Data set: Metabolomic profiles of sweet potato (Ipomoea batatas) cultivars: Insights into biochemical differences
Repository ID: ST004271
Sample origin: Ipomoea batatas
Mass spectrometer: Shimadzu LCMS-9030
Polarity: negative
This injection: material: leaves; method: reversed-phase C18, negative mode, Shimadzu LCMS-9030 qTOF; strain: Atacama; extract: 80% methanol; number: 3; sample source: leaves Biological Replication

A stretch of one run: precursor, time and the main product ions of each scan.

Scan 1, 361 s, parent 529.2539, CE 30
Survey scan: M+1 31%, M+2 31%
No.,ProductMz,intensity
1,134.0373,68
2,175.0391,82
3,179.0350,70
4,429.2289,156
5,461.2549,999
6,462.3387,23

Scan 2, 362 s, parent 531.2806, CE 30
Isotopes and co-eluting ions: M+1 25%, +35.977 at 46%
No.,ProductMz,intensity
1,249.1866,421
2,461.2557,999
3,463.2638,150

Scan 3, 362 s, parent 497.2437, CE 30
No.,ProductMz,intensity
1,134.0363,188
2,152.9937,344
3,175.0405,202
4,179.0346,260
5,193.0490,158
6,207.2121,130
7,245.0429,434
8,416.9958,93
9,429.2275,315
10,461.2557,999

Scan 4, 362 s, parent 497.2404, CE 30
No.,ProductMz,intensity
1,179.0364,102
2,245.0439,324
3,429.2281,364
4,461.2534,999

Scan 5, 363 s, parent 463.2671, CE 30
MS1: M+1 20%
No.,ProductMz,intensity
1,134.0367,450
2,135.0441,186
3,161.0247,246
4,162.0284,111
5,178.0274,69
6,179.0353,382
7,295.2281,217
8,431.2430,428
9,463.2688,999

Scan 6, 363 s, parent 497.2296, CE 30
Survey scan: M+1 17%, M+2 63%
No.,ProductMz,intensity
1,135.0436,83
2,152.9964,139
3,179.0342,174
4,245.0426,241
5,314.0458,79
6,416.9861,183
7,427.4178,46
8,429.2307,175
9,461.2552,999

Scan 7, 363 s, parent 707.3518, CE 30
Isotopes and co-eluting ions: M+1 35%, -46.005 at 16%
No.,ProductMz,intensity
1,101.0233,155
2,195.0841,94
3,263.2000,175
4,277.2201,270
5,279.2329,160
6,397.1353,999
7,415.1487,238

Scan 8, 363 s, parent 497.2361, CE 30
No.,ProductMz,intensity
1,161.0237,98
2,178.0262,87
3,179.0356,153
4,245.0431,187
5,297.9843,37
6,429.2265,334
7,461.2538,999

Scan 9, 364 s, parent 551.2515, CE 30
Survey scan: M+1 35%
No.,ProductMz,intensity
1,225.0056,386
2,301.6357,54
3,551.2540,999

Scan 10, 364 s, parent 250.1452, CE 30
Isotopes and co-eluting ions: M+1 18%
No.,ProductMz,intensity
1,250.1443,999

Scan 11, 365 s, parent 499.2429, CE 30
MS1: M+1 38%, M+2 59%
No.,ProductMz,intensity
1,135.0442,290
2,161.0244,149
3,175.0404,276
4,179.0343,151
5,431.2436,276
6,461.2559,485
7,463.2692,999

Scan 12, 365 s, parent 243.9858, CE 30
No.,ProductMz,intensity
1,242.0210,999

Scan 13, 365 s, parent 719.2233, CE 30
No.,ProductMz,intensity
1,125.0260,111
2,161.0468,253
3,235.0840,200
4,275.2035,999
5,397.1376,958
6,415.1461,530
7,614.1999,759

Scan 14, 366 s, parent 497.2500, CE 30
No.,ProductMz,intensity
1,175.0394,170
2,245.0442,269
3,269.2133,317
4,429.2334,325
5,461.2551,999

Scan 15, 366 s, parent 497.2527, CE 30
No.,ProductMz,intensity
1,152.9932,108
2,175.0403,211
3,207.2091,97
4,245.0428,167
5,269.2145,676
6,429.2286,370
7,461.2540,999

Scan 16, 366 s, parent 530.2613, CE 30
No.,ProductMz,intensity
1,129.9590,105
2,430.2309,101
3,462.2580,999

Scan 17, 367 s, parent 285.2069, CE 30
No.,ProductMz,intensity
1,223.2065,999

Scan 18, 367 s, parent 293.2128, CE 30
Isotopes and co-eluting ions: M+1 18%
No.,ProductMz,intensity
1,220.1465,999

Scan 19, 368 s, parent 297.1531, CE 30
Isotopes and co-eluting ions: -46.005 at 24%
No.,ProductMz,intensity
1,183.0114,999
2,197.0283,563
3,297.1502,767

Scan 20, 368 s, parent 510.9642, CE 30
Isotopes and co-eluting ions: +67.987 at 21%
No.,ProductMz,intensity
1,313.0385,136
2,431.0060,999

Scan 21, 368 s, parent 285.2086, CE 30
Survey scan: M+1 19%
No.,ProductMz,intensity
1,223.2062,999

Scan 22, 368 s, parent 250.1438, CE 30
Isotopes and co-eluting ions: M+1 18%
No.,ProductMz,intensity
1,234.1127,254
2,250.1456,999

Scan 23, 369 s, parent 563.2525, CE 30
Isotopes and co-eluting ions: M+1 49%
No.,ProductMz,intensity
1,164.9865,84
2,225.0075,147
3,563.2528,999

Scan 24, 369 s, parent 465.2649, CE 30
No.,ProductMz,intensity
1,297.2439,999
2,297.6207,138

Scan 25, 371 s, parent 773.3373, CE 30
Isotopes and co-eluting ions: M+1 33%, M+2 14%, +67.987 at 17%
No.,ProductMz,intensity
1,707.7263,999

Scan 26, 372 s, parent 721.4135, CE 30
No.,ProductMz,intensity
1,101.0239,48
2,119.0346,44
3,125.0242,49
4,161.0451,56
5,179.0559,56
6,235.0825,131
7,277.2175,593
8,287.0774,45
9,397.1358,999
10,415.1464,411

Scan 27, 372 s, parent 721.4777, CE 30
No.,ProductMz,intensity
1,101.0237,45
2,119.0346,41
3,125.0241,42
4,161.0450,46
5,179.0560,56
6,235.0823,123
7,277.2173,560
8,305.0878,42
9,397.1356,999
10,415.1462,414

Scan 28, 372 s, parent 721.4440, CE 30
No.,ProductMz,intensity
1,101.0238,46
2,119.0346,51
3,125.0240,49
4,143.0347,42
5,161.0450,50
6,179.0559,56
7,235.0822,131
8,277.2174,604
9,397.1358,999
10,415.1465,413

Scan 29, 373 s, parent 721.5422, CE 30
No.,ProductMz,intensity
1,101.0239,43
2,119.0345,42
3,125.0240,46
4,161.0452,49
5,179.0559,57
6,235.0823,130
7,277.2173,593
8,305.0884,38
9,397.1357,999
10,415.1462,424

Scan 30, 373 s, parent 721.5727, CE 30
No.,ProductMz,intensity
1,101.0239,49
2,119.0345,47
3,125.0239,49
4,143.0349,43
5,161.0451,48
6,179.0559,53
7,235.0823,130
8,277.2173,595
9,397.1357,999
10,415.1463,405

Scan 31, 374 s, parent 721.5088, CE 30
No.,ProductMz,intensity
1,101.0240,48
2,119.0344,45
3,125.0240,48
4,161.0449,48
5,179.0561,56
6,235.0822,130
7,277.2175,595
8,287.0772,41
9,397.1357,999
10,415.1464,422

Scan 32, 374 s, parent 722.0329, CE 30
No.,ProductMz,intensity
1,101.0240,67
2,161.0449,72
3,179.0557,75
4,235.0823,171
5,277.2174,440
6,278.2209,460
7,397.1356,999
8,398.1391,789
9,415.1461,388
10,416.1498,317

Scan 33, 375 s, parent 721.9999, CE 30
No.,ProductMz,intensity
1,119.0346,64
2,161.0453,72
3,179.0560,77
4,235.0826,150
5,277.2173,418
6,278.2209,467
7,397.1356,999
8,398.1391,777
9,415.1461,409
10,416.1500,334

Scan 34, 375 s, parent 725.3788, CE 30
No.,ProductMz,intensity
1,277.2165,349
2,278.2206,558
3,279.2240,494
4,398.1396,292
5,399.1391,999
6,400.1429,533
7,401.1458,852
8,417.1497,372
9,418.1557,266

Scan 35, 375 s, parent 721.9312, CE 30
No.,ProductMz,intensity
1,119.0347,62
2,125.0237,65
3,179.0555,61
4,235.0822,145
5,277.2176,435
6,278.2206,424
7,397.1357,999
8,398.1389,752
9,415.1459,405
10,416.1496,289

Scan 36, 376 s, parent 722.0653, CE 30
No.,ProductMz,intensity
1,119.0344,66
2,125.0240,73
3,179.0558,78
4,235.0824,165
5,277.2175,460
6,278.2207,501
7,397.1357,999
8,398.1388,866
9,415.1460,419
10,416.1500,349

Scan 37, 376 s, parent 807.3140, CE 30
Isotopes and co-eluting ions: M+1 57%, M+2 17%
No.,ProductMz,intensity
1,100.9335,664
2,118.1982,55
3,130.9437,999

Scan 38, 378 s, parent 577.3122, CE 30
No.,ProductMz,intensity
1,125.0242,76
2,148.9910,79
3,152.9861,123
4,164.9860,269
5,182.9968,50
6,206.9967,117
7,225.0075,999
8,243.0180,101
9,277.2175,131
10,299.0444,216

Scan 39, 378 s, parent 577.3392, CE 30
No.,ProductMz,intensity
1,125.0240,74
2,148.9910,88
3,152.9860,133
4,164.9860,281
5,182.9969,61
6,206.9968,109
7,225.0075,999
8,243.0179,99
9,277.2174,126
10,299.0442,212

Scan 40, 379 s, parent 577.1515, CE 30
No.,ProductMz,intensity
1,125.0241,67
2,148.9910,79
3,152.9858,128
4,164.9860,258
5,206.9968,107
6,225.0074,999
7,243.0181,103
8,277.2172,128
9,299.0443,220
10,577.1504,225

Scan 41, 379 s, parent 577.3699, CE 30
No.,ProductMz,intensity
1,125.0240,75
2,148.9911,87
3,152.9859,124
4,164.9860,280
5,206.9966,111
6,225.0074,999
7,243.0181,109
8,277.2179,124
9,299.0446,213
10,577.3689,77

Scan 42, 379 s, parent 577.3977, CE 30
No.,ProductMz,intensity
1,125.0238,71
2,148.9909,90
3,152.9858,127
4,164.9859,272
5,182.9967,52
6,206.9965,114
7,225.0075,999
8,243.0180,100
9,277.2171,128
10,299.0443,223

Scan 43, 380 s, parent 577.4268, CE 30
No.,ProductMz,intensity
1,125.0240,70
2,148.9910,78
3,152.9861,132
4,164.9860,254
5,182.9965,51
6,206.9967,101
7,225.0074,999
8,243.0183,95
9,277.2174,129
10,299.0446,217

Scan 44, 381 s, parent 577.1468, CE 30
No.,ProductMz,intensity
1,125.0241,73
2,148.9908,78
3,152.9861,126
4,164.9860,243
5,206.9969,108
6,225.0074,999
7,243.0181,105
8,277.2174,135
9,299.0444,218
10,577.1466,201

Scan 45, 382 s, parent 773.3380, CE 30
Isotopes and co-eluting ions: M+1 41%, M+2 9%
No.,ProductMz,intensity
1,152.0221,539
2,773.3322,999

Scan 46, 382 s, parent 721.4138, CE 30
No.,ProductMz,intensity
1,101.0239,46
2,113.0241,42
3,119.0345,45
4,125.0241,51
5,161.0450,45
6,179.0560,61
7,235.0823,127
8,277.2175,596
9,397.1358,999
10,415.1466,403

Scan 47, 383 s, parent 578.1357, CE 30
No.,ProductMz,intensity
1,148.9911,86
2,152.9859,159
3,164.9861,324
4,206.9969,146
5,225.0074,999
6,226.0105,393
7,243.0180,118
8,278.2211,115
9,299.0441,192
10,300.0473,105

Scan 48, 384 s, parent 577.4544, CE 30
No.,ProductMz,intensity
1,125.0241,77
2,148.9908,90
3,152.9859,136
4,164.9859,267
5,182.9970,54
6,206.9967,109
7,225.0075,999
8,243.0177,96
9,277.2176,136
10,299.0445,234

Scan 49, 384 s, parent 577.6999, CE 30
No.,ProductMz,intensity
1,125.0243,78
2,148.9913,84
3,152.9861,115
4,164.9860,246
5,206.9967,112
6,225.0075,999
7,226.0107,178
8,243.0181,116
9,277.2175,106
10,299.0451,206

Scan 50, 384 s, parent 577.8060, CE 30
No.,ProductMz,intensity
1,152.9865,116
2,164.9861,218
3,206.9970,111
4,225.0077,999
5,226.0107,297
6,243.0177,98
7,277.2167,80
8,278.2213,109
9,299.0450,204
10,300.0475,116

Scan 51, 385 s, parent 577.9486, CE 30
No.,ProductMz,intensity
1,148.9908,70
2,152.9857,127
3,164.9860,274
4,206.9967,85
5,225.0076,999
6,226.0106,311
7,243.0185,80
8,278.2213,111
9,299.0442,198
10,300.0481,119

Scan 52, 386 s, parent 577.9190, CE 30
No.,ProductMz,intensity
1,125.0238,72
2,148.9908,82
3,152.9857,140
4,164.9862,299
5,206.9969,104
6,225.0074,999
7,226.0106,304
8,278.2206,103
9,299.0444,208
10,300.0486,98

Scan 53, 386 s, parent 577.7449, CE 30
No.,ProductMz,intensity
1,125.0236,75
2,148.9911,104
3,152.9859,132
4,164.9857,307
5,206.9967,110
6,225.0075,999
7,226.0107,234
8,277.2172,79
9,299.0445,237
10,300.0485,73

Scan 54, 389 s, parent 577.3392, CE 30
No.,ProductMz,intensity
1,125.0241,89
2,134.9755,50
3,148.9911,92
4,152.9860,133
5,164.9861,315
6,206.9967,104
7,225.0076,999
8,277.2177,114
9,299.0446,236
10,577.3387,56

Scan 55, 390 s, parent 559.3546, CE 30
No.,ProductMz,intensity
1,253.0931,107
2,277.2175,999

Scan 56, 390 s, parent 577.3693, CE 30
No.,ProductMz,intensity
1,122.9750,34
2,125.0241,78
3,134.9752,49
4,148.9913,89
5,152.9862,115
6,164.9860,291
7,206.9967,111
8,225.0076,999
9,277.2176,122
10,299.0445,272

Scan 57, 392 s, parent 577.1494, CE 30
No.,ProductMz,intensity
1,125.0240,87
2,134.9753,54
3,148.9912,79
4,152.9861,122
5,164.9861,306
6,206.9969,92
7,225.0075,999
8,277.2174,114
9,299.0446,290
10,577.1565,142

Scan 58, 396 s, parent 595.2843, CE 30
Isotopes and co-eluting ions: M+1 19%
No.,ProductMz,intensity
1,152.9953,734
2,154.9994,237
3,241.0125,438
4,243.0158,158
5,277.2171,578
6,278.2203,460
7,279.2238,572
8,315.0490,205
9,317.0522,238
10,595.2815,999

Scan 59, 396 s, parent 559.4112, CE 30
No.,ProductMz,intensity
1,253.0931,103
2,277.2176,999

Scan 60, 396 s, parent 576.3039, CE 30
No.,ProductMz,intensity
1,379.2861,999

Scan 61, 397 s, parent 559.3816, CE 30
No.,ProductMz,intensity
1,253.0930,99
2,277.2176,999

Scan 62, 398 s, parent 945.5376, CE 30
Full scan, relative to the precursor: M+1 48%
No.,ProductMz,intensity
1,152.9957,265
2,171.0066,26
3,431.2211,999

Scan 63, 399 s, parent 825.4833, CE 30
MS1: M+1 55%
No.,ProductMz,intensity
1,311.1035,29
2,311.1684,999

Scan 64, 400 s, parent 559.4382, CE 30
No.,ProductMz,intensity
1,253.0928,107
2,277.2177,999

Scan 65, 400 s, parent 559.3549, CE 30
No.,ProductMz,intensity
1,253.0932,98
2,277.2176,999

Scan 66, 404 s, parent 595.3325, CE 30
No.,ProductMz,intensity
1,152.9956,999
2,171.0062,34
3,223.0014,176
4,241.0122,361
5,259.0226,34
6,279.2333,962
7,315.0490,358
8,333.0598,31

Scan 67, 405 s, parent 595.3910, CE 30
No.,ProductMz,intensity
1,152.9956,999
2,171.0061,34
3,223.0014,159
4,241.0120,398
5,259.0231,28
6,279.2334,908
7,315.0492,353
8,333.0600,31

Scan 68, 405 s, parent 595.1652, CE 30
No.,ProductMz,intensity
1,152.9955,999
2,171.0062,35
3,223.0016,166
4,241.0120,379
5,259.0227,33
6,279.2332,943
7,315.0491,393
8,333.0597,33

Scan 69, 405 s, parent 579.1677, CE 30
No.,ProductMz,intensity
1,125.0241,73
2,148.9912,80
3,152.9863,142
4,164.9858,247
5,182.9967,45
6,206.9969,96
7,225.0075,999
8,243.0188,103
9,279.2332,179
10,299.0447,230

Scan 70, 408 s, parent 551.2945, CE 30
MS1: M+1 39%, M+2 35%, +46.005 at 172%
No.,ProductMz,intensity
1,476.2346,999

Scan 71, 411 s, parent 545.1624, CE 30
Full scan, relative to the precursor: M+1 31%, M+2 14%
No.,ProductMz,intensity
1,164.9048,999
2,167.0110,294
3,178.8845,611
4,178.9195,408
5,193.9076,808
6,194.9152,574
7,204.9352,200
8,280.2368,451
9,477.2837,737
10,527.1467,275

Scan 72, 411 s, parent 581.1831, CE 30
No.,ProductMz,intensity
1,152.9954,294
2,206.9151,320
3,225.0073,529
4,226.0108,257
5,227.0044,999
6,232.9313,256
7,236.9266,782
8,277.2185,496
9,445.2371,275
10,581.1791,672

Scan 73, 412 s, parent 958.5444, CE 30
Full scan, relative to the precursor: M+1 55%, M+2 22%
No.,ProductMz,intensity
1,152.9946,23
2,245.0429,110
3,253.2177,75
4,476.2785,999
5,481.2576,792

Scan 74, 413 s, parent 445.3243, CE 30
No.,ProductMz,intensity
1,185.0221,34
2,277.2176,999

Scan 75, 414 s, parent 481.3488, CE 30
No.,ProductMz,intensity
1,152.9956,625
2,171.0063,152
3,245.0434,999
4,253.2177,176

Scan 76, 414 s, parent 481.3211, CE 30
No.,ProductMz,intensity
1,152.9955,686
2,171.0063,177
3,245.0434,999
4,253.2175,180

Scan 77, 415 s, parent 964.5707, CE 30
No.,ProductMz,intensity
1,227.0321,23
2,245.0430,155
3,246.0464,40
4,253.2181,71
5,254.2203,46
6,277.2175,331
7,445.2367,999
8,481.2587,820
9,482.2618,726

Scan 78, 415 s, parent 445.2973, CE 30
No.,ProductMz,intensity
1,185.0221,34
2,277.2176,999

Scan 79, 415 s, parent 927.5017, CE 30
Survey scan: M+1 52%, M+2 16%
No.,ProductMz,intensity
1,245.0444,167
2,253.2181,134
3,481.2582,999

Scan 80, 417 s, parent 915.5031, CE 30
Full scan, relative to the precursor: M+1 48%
No.,ProductMz,intensity
1,152.9952,37
2,245.0435,124
3,253.2170,114
4,481.2587,999

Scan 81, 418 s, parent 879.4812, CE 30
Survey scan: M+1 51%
No.,ProductMz,intensity
1,152.9955,310
2,277.2169,110
3,433.2364,999
4,445.2371,228
5,481.2597,28

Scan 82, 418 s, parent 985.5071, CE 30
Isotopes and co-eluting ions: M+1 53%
No.,ProductMz,intensity
1,245.0422,140
2,253.2173,76
3,445.2395,54
4,481.2589,999
5,985.5068,487

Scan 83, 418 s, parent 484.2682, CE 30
No.,ProductMz,intensity
1,111.9319,170
2,152.9954,999
3,154.9997,782
4,245.0430,618
5,246.0474,330
6,247.0484,858
7,248.0500,675
8,481.2583,283

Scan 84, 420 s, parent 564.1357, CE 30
No.,ProductMz,intensity
1,193.9086,44
2,242.0814,33
3,279.2334,999
4,504.3111,64
5,528.1599,21

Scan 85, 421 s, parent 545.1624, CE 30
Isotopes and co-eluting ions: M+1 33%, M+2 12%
No.,ProductMz,intensity
1,164.9046,999
2,167.0117,228
3,178.8838,424
4,178.9204,233
5,193.9076,860
6,194.9160,626
7,249.9327,207
8,250.9422,299
9,266.9373,249
10,545.1613,266

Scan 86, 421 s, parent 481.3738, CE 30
No.,ProductMz,intensity
1,152.9955,996
2,171.0061,186
3,227.0326,67
4,245.0434,999
5,253.2175,233

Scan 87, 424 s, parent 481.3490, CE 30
No.,ProductMz,intensity
1,152.9956,999
2,171.0065,154
3,227.0329,80
4,245.0433,899
5,253.2175,227

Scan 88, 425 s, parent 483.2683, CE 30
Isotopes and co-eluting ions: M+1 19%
No.,ProductMz,intensity
1,152.9957,166
2,153.9989,24
3,154.9997,34
4,171.0065,22
5,245.0443,60
6,246.0471,38
7,247.0483,52
8,255.2332,999

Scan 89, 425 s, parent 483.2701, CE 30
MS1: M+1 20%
No.,ProductMz,intensity
1,152.9956,122
2,155.0000,21
3,245.0433,41
4,246.0461,28
5,247.0477,38
6,255.2331,999

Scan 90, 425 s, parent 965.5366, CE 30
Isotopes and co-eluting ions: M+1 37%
No.,ProductMz,intensity
1,152.9953,36
2,245.0428,79
3,253.2172,59
4,255.2330,64
5,277.2185,44
6,445.2364,186
7,446.2404,181
8,481.2584,999
9,482.2629,421
10,483.2712,933

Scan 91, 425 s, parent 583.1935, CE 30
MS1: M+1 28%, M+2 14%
No.,ProductMz,intensity
1,100.9319,257
2,152.9949,480
3,164.9029,340
4,171.0075,257
5,178.8844,354
6,206.9153,292
7,236.9257,999
8,475.1528,415
9,492.1545,443
10,583.1958,662

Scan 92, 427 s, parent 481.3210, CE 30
No.,ProductMz,intensity
1,152.9956,999
2,171.0064,159
3,227.0329,80
4,245.0433,854
5,253.2174,222

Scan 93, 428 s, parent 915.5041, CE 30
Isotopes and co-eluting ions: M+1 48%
No.,ProductMz,intensity
1,152.9941,25
2,245.0424,48
3,253.2169,50
4,433.2364,22
5,481.2583,999

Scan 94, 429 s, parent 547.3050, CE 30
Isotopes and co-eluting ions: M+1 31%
No.,ProductMz,intensity
1,185.0215,27
2,347.2589,78
3,379.2863,999

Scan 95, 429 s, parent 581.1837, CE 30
No.,ProductMz,intensity
1,152.9868,184
2,164.9862,283
3,206.9971,102
4,225.0075,999
5,236.9261,203
6,243.0183,110
7,281.2495,157
8,299.0447,292
9,490.1438,102
10,581.1842,336

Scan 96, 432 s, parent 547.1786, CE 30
No.,ProductMz,intensity
1,185.0223,24
2,347.2603,73
3,379.2860,999

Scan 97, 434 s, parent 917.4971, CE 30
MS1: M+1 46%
No.,ProductMz,intensity
1,239.1519,37
2,279.2330,698
3,447.2526,999
4,483.2741,264
5,506.3274,29
6,737.6953,25
7,749.4736,32
8,917.4934,564

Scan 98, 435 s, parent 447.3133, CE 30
No.,ProductMz,intensity
1,185.0220,32
2,279.2335,999
3,279.3025,23

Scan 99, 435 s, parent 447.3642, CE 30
No.,ProductMz,intensity
1,185.0220,32
2,279.2335,999
3,279.3025,28

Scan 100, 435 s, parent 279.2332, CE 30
No.,ProductMz,intensity
1,279.2319,999
